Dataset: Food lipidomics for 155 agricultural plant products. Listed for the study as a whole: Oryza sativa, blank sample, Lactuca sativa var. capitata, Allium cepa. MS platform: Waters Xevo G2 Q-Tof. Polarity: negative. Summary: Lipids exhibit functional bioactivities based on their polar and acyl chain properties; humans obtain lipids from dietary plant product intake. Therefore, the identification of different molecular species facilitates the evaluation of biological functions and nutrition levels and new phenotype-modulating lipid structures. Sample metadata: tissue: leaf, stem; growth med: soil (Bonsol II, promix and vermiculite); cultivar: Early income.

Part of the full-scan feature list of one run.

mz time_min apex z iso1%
210.952 14.05 5.2e2 - -
322.712 14.05 4.5e2 - -
206.970 14.05 1.9e2 - -
106.041 14.06 2.2e2 - -
142.881 14.06 2.1e2 - -
278.737 14.07 2.6e2 - -
136.864 14.07 3.0e2 - -
184.918 14.08 2.3e2 - -
134.038 14.08 2.0e2 - -
195.809 14.08 1.9e2 - -
210.949 14.09 4.6e2 - -
322.719 14.09 2.7e2 - -
228.983 14.09 1.8e2 - -
178.973 14.09 2.8e2 - -
252.994 14.09 1.7e2 - -
142.882 14.10 3.1e2 - -
143.867 14.10 2.1e2 - -
197.805 14.10 1.9e2 - -
341.052 14.10 1.8e2 - -
174.955 14.10 1.7e2 - -
320.713 14.11 1.8e2 - -
180.844 14.12 4.5e2 - -
184.948 14.12 2.2e2 - -
144.883 14.12 3.0e2 - -
184.917 14.12 1.9e2 - -
178.977 14.13 2.3e2 - -
160.843 14.13 3.3e2 - -
693.459 14.13 2.0e2 - -
234.766 14.13 2.3e2 - -
180.837 14.14 5.0e2 - -
228.980 14.14 2.5e2 - -
271.009 14.14 1.8e2 - -
256.952 14.14 3.2e2 - -
162.840 14.15 4.7e2 - -
219.845 14.16 1.8e2 - -
176.845 14.16 5.5e2 - -
695.475 14.16 2.4e2 - -
197.808 14.16 2.2e2 - -
141.869 14.17 3.0e2 - -
109.039 14.18 5.4e2 - -
160.843 14.18 4.8e2 - -
205.936 14.19 3.3e2 - -
320.717 14.19 2.0e2 - -
176.841 14.19 5.3e2 - -
187.862 14.19 2.6e2 - -
184.913 14.19 1.7e2 - -
234.759 14.19 1.6e2 - -
189.854 14.20 1.8e2 - -
132.866 14.20 6.2e2 - -
199.806 14.20 2.0e2 - -
174.959 14.20 2.0e2 - -
276.737 14.21 2.9e2 - -
341.062 14.21 1.7e2 - -
210.950 14.22 4.6e2 - -
123.059 14.23 2.8e2 - -
182.921 14.23 6.6e2 - -
184.917 14.23 1.6e2 - -
106.039 14.24 1.7e2 - -
180.846 14.24 2.3e2 - -
221.842 14.24 1.8e2 - -
160.842 14.24 3.6e2 - -
322.720 14.25 3.6e2 - -
671.468 14.25 2.0e2 - -
278.730 14.25 1.7e2 - -
219.850 14.25 1.6e2 - -
341.050 14.26 1.9e2 - -
166.907 14.26 3.9e2 - -
210.948 14.27 3.8e2 - -
134.861 14.27 4.6e2 - -
136.861 14.27 2.8e2 - -
276.740 14.27 1.8e2 - -
109.040 14.28 6.8e2 - -
256.958 14.28 1.9e2 - -
132.865 14.29 6.6e2 - -
203.935 14.29 1.9e2 - -
178.982 14.29 2.0e2 - -
189.862 14.29 1.9e2 - -
232.764 14.30 3.0e2 - -
148.051 14.30 1.7e2 - -
219.846 14.30 1.8e2 - -
182.922 14.31 5.3e2 - -
178.973 14.31 2.2e2 - -
137.008 14.31 2.0e2 - -
276.738 14.31 1.9e2 - -
162.838 14.31 4.6e2 - -
695.465 14.31 2.7e2 - -
252.998 14.31 2.4e2 - -
132.869 14.32 6.9e2 - -
146.968 14.32 1.6e2 - -
187.860 14.32 4.0e2 - -
166.908 14.32 2.2e2 - -
146.940 14.33 1.6e2 - -
182.920 14.33 6.6e2 - -
210.950 14.34 4.7e2 - -
144.882 14.34 4.4e2 - -
276.742 14.35 4.1e2 - -
106.041 14.35 2.9e2 - -
693.450 14.35 2.0e2 - -
234.765 14.35 1.6e2 - -
197.812 14.36 1.6e2 - -
